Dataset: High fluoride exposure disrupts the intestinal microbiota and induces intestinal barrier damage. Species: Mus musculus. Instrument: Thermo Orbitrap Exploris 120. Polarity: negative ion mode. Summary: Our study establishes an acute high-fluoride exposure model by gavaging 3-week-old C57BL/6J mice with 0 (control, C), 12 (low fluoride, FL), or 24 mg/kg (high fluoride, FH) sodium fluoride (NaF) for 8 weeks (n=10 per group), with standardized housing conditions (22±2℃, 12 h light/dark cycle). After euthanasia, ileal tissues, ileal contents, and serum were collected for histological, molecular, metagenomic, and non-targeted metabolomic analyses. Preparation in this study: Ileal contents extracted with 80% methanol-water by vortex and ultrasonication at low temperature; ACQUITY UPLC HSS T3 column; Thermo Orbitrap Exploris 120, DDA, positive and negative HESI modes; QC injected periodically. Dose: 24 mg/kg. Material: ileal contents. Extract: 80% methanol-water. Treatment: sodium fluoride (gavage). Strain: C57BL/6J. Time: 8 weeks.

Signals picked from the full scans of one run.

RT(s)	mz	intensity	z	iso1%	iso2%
35	868.951	6.4e5	-	-	-
35	849.908	5.9e5	-	-	-
35	782.908	5.7e5	1	65	-
35	646.852	5.7e5	-	-	-
35	800.845	5.3e5	-	-	-
35	834.837	5.1e5	-	-	-
35	395.979	5.0e5	-	-	-
35	833.932	4.6e5	-	-	-
35	661.920	4.3e5	-	-	-
35	416.882	4.0e6	-	-	-
35	824.806	3.5e6	1	15	13
35	348.895	2.6e6	-	-	-
35	393.039	1.7e6	-	-	-
35	597.002	1.7e6	1	25	-
35	461.027	1.7e6	-	-	-
35	636.818	1.4e6	-	-	-
35	704.806	1.4e6	-	-	-
35	717.003	1.3e6	-	-	-
35	638.864	1.2e6	-	-	-
35	568.831	1.2e6	-	-	-
35	840.779	1.1e6	-	-	-
35	196.946	9.0e5	-	-	-
35	280.908	8.9e5	-	-	-
35	500.844	8.8e5	-	-	-
35	622.843	8.6e5	-	-	-
35	257.065	6.7e5	-	-	-
35	612.976	6.1e5	-	-	-
35	729.907	5.7e5	-	-	-
35	418.880	5.0e5	-	-	-
35	816.939	4.6e5	-	-	-
35	593.933	4.5e5	-	-	-
35	327.992	4.5e5	-	-	-
35	432.856	4.5e5	-	-	-
35	865.883	4.3e5	-	-	-
35	511.959	1.8e6	-	-	-
35	595.920	1.5e6	-	-	-
35	579.946	1.4e6	-	-	-
35	731.895	1.2e6	-	-	-
35	747.870	7.0e5	-	-	-
35	611.895	6.8e5	-	-	-
35	679.882	6.4e5	-	-	-
35	238.023	4.9e5	-	-	-
36	375.984	4.0e6	-	-	-
36	240.010	3.3e6	-	-	-
36	335.008	2.9e6	-	-	-
36	349.023	2.8e6	-	-	-
36	267.020	2.5e6	-	-	-
36	443.972	2.5e6	-	-	-
36	417.011	2.1e6	-	-	-
36	391.958	1.9e6	-	-	-
36	402.995	1.9e6	-	-	-
36	323.971	1.5e6	-	-	-
36	470.983	1.5e6	-	-	-
36	685.141	9.7e5	-	-	-
36	350.981	8.4e5	-	-	-
36	530.019	5.4e5	-	-	-
36	281.036	3.6e6	-	-	-
36	455.101	3.4e6	1	21	-
36	259.982	3.3e6	-	-	-
36	327.969	3.2e6	-	-	-
36	617.154	2.3e6	1	23	-
36	395.956	2.2e6	-	-	-
36	847.194	2.1e6	-	-	-
36	221.999	1.7e6	-	-	-
36	281.086	1.6e6	-	-	-
36	343.943	1.3e6	-	-	-
36	523.089	9.7e5	-	-	-
36	795.180	8.1e5	-	-	-
36	231.059	3.6e6	-	-	-
36	245.075	3.3e6	-	-	-
36	258.070	2.7e6	-	-	-
36	338.990	2.2e6	-	-	-
36	446.150	2.0e6	-	-	-
36	360.045	1.9e6	-	-	-
36	319.019	1.8e6	-	-	-
36	194.103	1.6e6	-	-	-
36	346.029	1.5e6	-	-	-
36	503.160	1.4e6	-	-	-
36	301.058	1.3e6	-	-	-
36	200.017	1.3e6	-	-	-
36	236.015	1.2e6	-	-	-
36	313.112	1.2e6	-	-	-
36	563.181	1.1e6	-	-	-
36	529.138	1.0e6	-	-	-
36	273.112	9.6e5	-	-	-
36	320.100	8.7e5	-	-	-
36	873.271	8.5e5	-	-	-
36	259.054	7.9e5	-	-	-
36	207.968	5.8e5	-	-	-
36	608.203	4.6e5	-	-	-
36	274.140	4.2e5	-	-	-
37	265.047	4.0e6	-	-	-
37	461.150	3.7e6	1	17	-
37	327.140	2.9e6	-	-	-
37	858.214	2.8e6	-	-	-
37	460.166	2.2e6	-	-	-
37	334.125	2.2e6	-	-	-
37	665.213	2.1e6	1	27	-
37	487.177	2.0e6	-	-	-
37	214.033	1.8e6	-	-	-
37	811.282	1.6e6	-	-	-
37	341.108	1.6e6	-	-	-
37	315.024	1.5e6	-	-	-
37	74.025	1.5e6	-	-	-
37	439.054	1.4e6	-	-	-
37	473.161	1.2e6	-	-	-
37	314.096	1.2e6	-	-	-
37	797.266	1.1e6	-	-	-
37	534.110	1.1e6	-	-	-
37	696.162	9.3e5	-	-	-
37	770.255	9.0e5	-	-	-
37	426.022	8.6e5	-	-	-
37	321.085	8.2e5	-	-	-
37	501.193	7.7e5	-	-	-
37	649.229	7.4e5	-	-	-
37	79.025	7.4e5	-	-	-
37	242.075	6.6e5	-	-	-
37	336.141	5.8e5	-	-	-
37	269.087	5.7e5	-	-	-
37	622.219	5.5e5	-	-	-
37	113.035	5.4e5	-	-	-
37	343.123	4.9e5	-	-	-
37	635.213	4.8e5	-	-	-
37	419.995	4.5e5	-	-	-
37	227.077	3.9e6	-	-	-
37	417.999	3.2e6	-	-	-
37	937.224	3.1e6	1	41	18
37	286.977	2.1e6	-	-	-
37	812.265	2.1e6	1	36	-
37	543.015	1.6e6	-	-	-
37	344.101	1.6e6	-	-	-
37	119.035	1.4e6	-	-	-
37	474.182	1.3e6	-	-	-
37	798.249	1.2e6	-	-	-
37	113.024	1.1e6	-	-	-
37	440.038	1.1e6	-	-	-
37	642.191	9.3e5	-	-	-
37	315.080	8.7e5	-	-	-
37	270.076	8.6e5	-	-	-
37	624.132	7.8e5	-	-	-
37	562.197	7.4e5	-	-	-
37	125.007	7.1e5	-	-	-
37	738.133	6.9e5	-	-	-
37	143.035	6.8e5	-	-	-
37	203.020	6.6e5	-	-	-
37	668.029	6.1e5	-	-	-
37	71.014	6.0e5	-	-	-
37	202.083	5.8e5	-	-	-
37	366.107	5.4e5	-	-	-
37	257.044	4.7e5	-	-	-
37	548.182	4.4e5	-	-	-
37	521.032	3.0e6	-	-	-
37	299.102	2.3e6	-	-	-
37	550.169	1.9e6	-	-	-
37	396.018	1.7e6	-	-	-
37	624.065	1.5e6	-	-	-
37	328.124	1.5e6	-	-	-
37	474.146	1.5e6	1	21	-
37	312.093	1.4e6	-	-	-
37	613.119	1.2e6	-	-	-
37	952.280	1.1e6	-	-	-
37	328.962	1.1e6	-	-	-
37	423.133	1.0e6	-	-	-
37	646.046	9.9e5	-	-	-
37	175.072	9.2e5	-	-	-
37	205.082	8.3e5	-	-	-
37	929.304	8.2e5	-	-	-
37	164.038	7.7e5	-	-	-
37	411.074	6.9e5	-	-	-
37	326.108	3.9e6	1	12	-
37	174.088	3.8e6	1	12	-
37	488.161	3.2e6	1	26	-
37	848.186	2.4e6	1	35	45
37	502.176	2.2e6	1	25	-
37	650.213	1.8e6	-	-	-
37	210.065	1.7e6	-	-	-
37	374.036	1.6e6	-	-	-
37	263.083	1.5e6	-	-	-
37	665.173	1.3e6	-	-	-
37	305.064	1.2e6	-	-	-
37	128.035	8.9e5	-	-	-
37	87.804	8.5e5	-	-	-
37	602.150	7.4e5	-	-	-
37	277.069	7.0e5	-	-	-
37	358.092	6.8e5	-	-	-
37	716.152	6.7e5	-	-	-
37	314.108	6.1e5	-	-	-
37	307.061	5.2e5	-	-	-
37	197.939	4.8e5	-	-	-
37	212.062	4.8e5	-	-	-
37	730.165	4.3e5	-	-	-
38	379.100	3.7e6	1	15	35
38	286.060	3.3e6	1	13	-
38	183.963	2.2e6	-	-	-
38	468.140	1.7e6	-	-	-
38	553.153	1.2e6	1	27	-
38	605.153	1.2e6	-	-	-
38	253.049	1.0e6	-	-	-
38	900.184	9.4e5	-	-	-
38	318.049	7.7e5	-	-	-
38	627.134	7.0e5	-	-	-
38	626.061	4.3e5	-	-	-
38	686.134	3.8e6	-	-	-
38	775.171	3.5e6	1	28	14
38	591.137	3.1e6	1	20	-
38	239.077	1.7e6	-	-	-
38	275.053	1.6e6	-	-	-
38	878.203	1.5e6	1	31	-
38	524.081	1.4e6	-	-	-
38	767.251	9.8e5	-	-	-
38	231.045	9.6e5	-	-	-
38	247.040	8.7e5	-	-	-
38	914.181	6.8e5	-	-	-
38	328.081	6.0e5	-	-	-
38	265.080	5.8e5	-	-	-
38	605.199	5.4e5	-	-	-
38	702.109	5.3e5	-	-	-
38	257.054	5.1e5	-	-	-
38	189.088	4.2e5	-	-	-
38	399.118	1.7e6	-	-	-
38	688.131	1.5e6	-	-	-
38	636.198	1.3e6	-	-	-
38	320.065	1.0e6	-	-	-
38	357.103	9.7e5	-	-	-
38	437.040	7.8e5	-	-	-
38	505.105	7.0e5	-	-	-
38	194.038	6.8e5	-	-	-
38	575.012	6.6e5	-	-	-
38	526.078	6.0e5	-	-	-
38	538.096	5.9e5	-	-	-
38	438.128	5.4e5	-	-	-
38	856.288	5.0e5	-	-	-
38	385.102	4.6e5	-	-	-
38	769.247	4.4e5	-	-	-
38	78.132	4.3e5	-	-	-
38	274.104	3.9e6	-	-	-
38	229.048	3.5e6	-	-	-
38	165.040	3.1e6	-	-	-
38	245.043	2.6e6	-	-	-
38	319.079	2.0e6	-	-	-
38	187.037	1.9e6	-	-	-
38	233.077	1.7e6	-	-	-
38	378.106	1.4e6	-	-	-
38	881.252	1.3e6	1	43	-
38	324.983	1.2e6	-	-	-
38	435.043	1.2e6	-	-	-
38	507.150	8.5e5	-	-	-
38	651.217	7.9e5	-	-	-
38	699.219	7.3e5	-	-	-
38	247.058	7.1e5	-	-	-
38	408.117	6.8e5	-	-	-
38	537.166	6.7e5	-	-	-
38	759.244	6.7e5	-	-	-
38	921.297	6.5e5	-	-	-
38	884.257	5.6e5	-	-	-
38	449.997	5.5e5	-	-	-
38	351.087	5.3e5	-	-	-
38	166.039	5.3e5	-	-	-
38	280.103	4.7e5	-	-	-
38	321.076	4.6e5	-	-	-
38	79.958	4.4e5	-	-	-
38	264.072	4.2e5	-	-	-
39	164.836	2.4e6	-	-	-
39	670.207	1.7e6	-	-	-
39	349.090	1.5e6	-	-	-
39	136.007	1.4e6	-	-	-
39	433.112	1.1e6	-	-	-
39	687.136	9.7e5	-	-	-
39	219.098	8.1e5	-	-	-
39	88.040	7.9e5	-	-	-
39	140.986	7.2e5	-	-	-
39	771.240	7.0e5	-	-	-
39	189.034	6.9e5	-	-	-
39	832.260	6.8e5	-	-	-
39	953.284	6.7e5	-	-	-
39	672.204	6.0e5	-	-	-
39	680.211	5.7e5	-	-	-
39	259.013	5.4e5	-	-	-
39	778.272	5.4e5	-	-	-
39	744.092	5.3e5	-	-	-
39	418.111	2.4e6	1	18	30
39	392.086	2.1e6	-	-	-
39	200.967	1.4e6	-	-	-
39	201.017	1.3e6	-	-	-
39	349.071	1.3e6	-	-	-
39	542.084	1.1e6	-	-	-
39	237.061	9.7e5	-	-	-
39	197.022	8.7e5	-	-	-
39	130.062	7.9e5	-	-	-
39	203.014	5.9e5	-	-	-
39	509.077	5.8e5	-	-	-
39	416.140	5.6e5	-	-	-
39	229.012	5.4e5	-	-	-
39	260.980	4.7e5	-	-	-
39	418.095	4.6e5	-	-	-
39	347.074	3.8e6	-	-	-
39	193.815	3.8e6	-	-	-
39	345.096	2.5e6	1	12	-
39	124.991	2.4e6	-	-	-
39	193.013	1.7e6	-	-	-
39	282.051	9.6e5	-	-	-
39	436.112	9.3e5	-	-	-
39	883.253	8.8e5	-	-	-
39	367.135	7.4e5	-	-	-
39	689.136	5.7e5	-	-	-
39	444.135	5.2e5	-	-	-
40	135.030	3.2e6	-	-	-
40	293.081	1.8e6	1	31	-
40	300.039	1.4e6	-	-	-
40	829.151	1.2e6	1	30	-
40	88.988	1.2e6	-	-	-
40	678.213	1.1e6	-	-	-
40	344.074	1.1e6	-	-	-
40	192.992	9.8e5	-	-	-
40	196.072	9.2e5	-	-	-
40	167.997	9.0e5	-	-	-
40	615.067	8.1e5	-	-	-
40	152.002	7.8e5	-	-	-
40	442.119	7.5e5	-	-	-
40	269.054	7.2e5	-	-	-
40	604.172	7.0e5	-	-	-
40	327.092	6.9e5	-	-	-
40	155.002	5.8e5	-	-	-
40	616.120	4.4e5	-	-	-
40	147.030	4.2e5	-	-	-
40	387.070	3.3e6	1	15	-
40	766.224	2.8e6	1	32	-
40	191.056	2.5e6	-	-	-
40	509.127	2.0e6	1	19	28
40	191.019	1.6e6	-	-	-
40	77.911	1.5e6	-	-	-
40	132.868	1.3e6	-	-	-
40	361.090	7.7e5	-	-	-
40	320.015	7.4e5	-	-	-
40	80.917	7.4e5	-	-	-
40	371.119	6.2e5	-	-	-
40	258.982	5.4e5	-	-	-
40	322.012	5.2e5	-	-	-
40	213.984	5.1e5	-	-	-
40	199.019	4.8e5	-	-	-
40	78.238	4.3e5	-	-	-
40	866.191	2.4e6	1	38	28
40	759.148	2.2e6	1	26	73
40	459.137	1.1e6	-	-	-
40	129.019	9.7e5	-	-	-
40	258.074	8.8e5	-	-	-
40	78.919	8.0e5	-	-	-
40	726.118	7.6e5	-	-	-
40	601.092	7.6e5	-	-	-
40	177.040	6.9e5	-	-	-
40	566.157	6.5e5	-	-	-
40	851.132	6.5e5	-	-	-
40	409.052	6.4e5	-	-	-
40	598.165	6.3e5	-	-	-
40	202.035	5.8e5	-	-	-
40	325.033	5.7e5	-	-	-
40	158.046	5.3e5	-	-	-
40	122.975	5.3e5	-	-	-
40	346.081	4.7e5	-	-	-
40	317.109	4.3e5	-	-	-
40	863.242	3.3e6	1	28	41
40	346.965	2.1e6	-	-	-
40	82.972	2.1e6	-	-	-
40	205.839	2.0e6	-	-	-
40	215.103	1.7e6	-	-	-
40	134.865	1.1e6	-	-	-
40	303.130	1.1e6	-	-	-
40	605.193	1.1e6	-	-	-
40	613.070	8.7e5	-	-	-
40	367.092	8.3e5	-	-	-
40	551.172	4.4e5	-	-	-
41	105.019	3.7e6	-	-	-
41	227.103	2.8e6	-	-	-
41	207.836	2.3e6	-	-	-
41	280.051	1.8e6	-	-	-
41	400.945	1.6e6	-	-	-
41	213.017	1.1e6	-	-	-
41	166.018	1.1e6	-	-	-
41	203.799	7.5e5	-	-	-
41	316.114	5.0e5	-	-	-
41	422.927	4.6e5	-	-	-
41	317.064	9.4e5	-	-	-
41	372.107	7.3e5	-	-	-
41	320.101	7.1e5	-	-	-
41	601.127	5.3e5	-	-	-
41	407.095	5.2e5	-	-	-
41	275.088	4.0e6	1	15	-
41	283.078	1.3e6	-	-	-
41	260.088	1.2e6	-	-	-
41	333.095	1.1e6	-	-	-
41	242.051	1.0e6	-	-	-
41	284.054	8.7e5	-	-	-
41	199.038	7.4e5	-	-	-
41	223.045	7.2e5	-	-	-
41	220.082	6.7e5	-	-	-
41	284.124	6.5e5	-	-	-
41	332.065	6.0e5	-	-	-
41	304.115	5.6e5	-	-	-
41	603.176	5.6e5	-	-	-
41	491.064	5.0e5	-	-	-
